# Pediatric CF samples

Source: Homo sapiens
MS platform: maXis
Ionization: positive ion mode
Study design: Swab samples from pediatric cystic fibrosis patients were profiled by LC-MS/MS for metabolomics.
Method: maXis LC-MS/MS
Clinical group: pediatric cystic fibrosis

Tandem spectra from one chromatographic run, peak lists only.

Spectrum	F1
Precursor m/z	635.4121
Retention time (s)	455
n,ProductMz,Rel. Int.
1,319.229,4
2,335.192,3
3,337.104,54
4,338.104,13
5,339.108,5
6,341.205,10
7,353.197,3
8,355.233,3
9,371.208,11
10,372.192,3
11,591.381,5
12,617.431,3
13,632.432,4
14,633.321,3
15,633.417,94
16,635.410,100

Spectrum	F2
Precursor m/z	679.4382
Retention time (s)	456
n,ProductMz,Rel. Int.
1,124.083,1
2,151.108,1
3,184.070,3
4,206.103,2
5,225.110,1
6,227.123,1
7,337.105,7
8,338.107,2
9,355.281,1
10,356.235,1
11,365.134,15
12,366.135,5
13,385.197,1
14,386.177,1
15,498.378,4
16,499.382,2
17,505.345,1
18,517.397,1
19,635.420,1
20,636.414,1
21,677.460,24
22,679.437,100

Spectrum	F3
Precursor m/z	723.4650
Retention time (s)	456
n,ProductMz,Rel. Int.
1,184.078,1
2,203.066,1
3,227.130,1
4,312.254,1
5,318.192,1
6,339.217,1
7,341.218,1
8,351.255,1
9,355.287,2
10,363.233,1
11,365.145,1
12,371.206,1
13,385.173,1
14,389.276,1
15,423.207,1
16,607.230,1
17,663.462,3
18,679.429,4
19,680.428,2
20,719.488,1
21,721.479,23
22,723.462,100

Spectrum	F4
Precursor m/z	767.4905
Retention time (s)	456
n,ProductMz,Rel. Int.
1,184.071,3
2,279.234,3
3,319.221,3
4,355.281,3
5,359.200,2
6,366.137,2
7,467.355,5
8,477.241,2
9,707.501,4
10,708.497,2
11,723.458,6
12,724.453,3
13,735.336,2
14,765.528,64
15,767.489,100

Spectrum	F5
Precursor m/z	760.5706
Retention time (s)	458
n,ProductMz,Rel. Int.
1,89.058,23
2,103.041,31
3,117.092,17
4,127.145,18
5,133.086,70
6,141.161,12
7,147.065,13
8,176.099,12
9,177.110,64
10,183.205,15
11,184.074,100
12,265.161,11
13,271.262,18
14,283.170,13
15,315.286,17
16,371.234,13
17,547.331,18
18,660.441,11
19,723.462,12
20,743.549,41
21,744.550,10
22,760.577,77

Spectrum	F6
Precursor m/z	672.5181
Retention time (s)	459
n,ProductMz,Rel. Int.
1,89.058,35
2,103.037,26
3,127.147,19
4,131.071,15
5,133.087,76
6,147.066,13
7,175.096,12
8,177.113,40
9,178.116,15
10,191.091,18
11,207.119,12
12,221.139,29
13,235.112,15
14,279.136,19
15,355.279,100
16,356.282,21
17,371.230,14
18,459.276,21
19,483.364,17
20,655.497,20
21,670.406,13
22,672.521,34

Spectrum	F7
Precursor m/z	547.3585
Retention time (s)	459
n,ProductMz,Rel. Int.
1,363.163,3
2,487.356,4
3,503.321,8
4,529.367,5
5,545.365,100
6,547.362,68

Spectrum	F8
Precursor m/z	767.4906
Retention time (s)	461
n,ProductMz,Rel. Int.
1,305.184,2
2,311.256,3
3,319.222,2
4,355.279,2
5,453.178,2
6,531.810,2
7,707.476,2
8,723.454,2
9,765.529,55
10,767.492,100

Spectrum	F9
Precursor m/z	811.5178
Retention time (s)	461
n,ProductMz,Rel. Int.
1,152.101,4
2,184.072,17
3,229.140,3
4,231.153,4
5,306.200,6
6,318.710,5
7,337.109,5
8,339.111,3
9,355.283,13
10,385.307,4
11,477.245,4
12,479.295,4
13,488.409,4
14,573.209,5
15,630.868,4
16,751.520,9
17,752.524,6
18,767.484,8
19,808.469,5
20,809.421,5
21,809.561,80
22,811.520,100

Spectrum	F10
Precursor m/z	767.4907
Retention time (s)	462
n,ProductMz,Rel. Int.
1,149.060,2
2,179.178,2
3,268.174,2
4,319.224,3
5,325.124,2
6,355.279,4
7,469.337,2
8,475.310,2
9,508.294,2
10,577.156,2
11,649.436,2
12,707.488,3
13,723.451,3
14,765.225,2
15,765.529,53
16,765.695,2
17,767.491,100

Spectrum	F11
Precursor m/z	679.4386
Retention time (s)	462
n,ProductMz,Rel. Int.
1,337.102,8
2,338.107,4
3,341.267,3
4,365.133,27
5,366.137,5
6,677.476,100
7,679.437,89

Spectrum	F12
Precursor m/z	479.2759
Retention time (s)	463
n,ProductMz,Rel. Int.
1,89.060,15
2,133.086,23
3,137.000,31
4,147.019,4
5,173.000,5
6,177.112,8
7,191.009,19
8,193.059,4
9,195.122,3
10,200.993,11
11,219.003,100
12,220.008,4
13,237.014,6
14,275.066,4
15,283.173,10
16,293.073,5
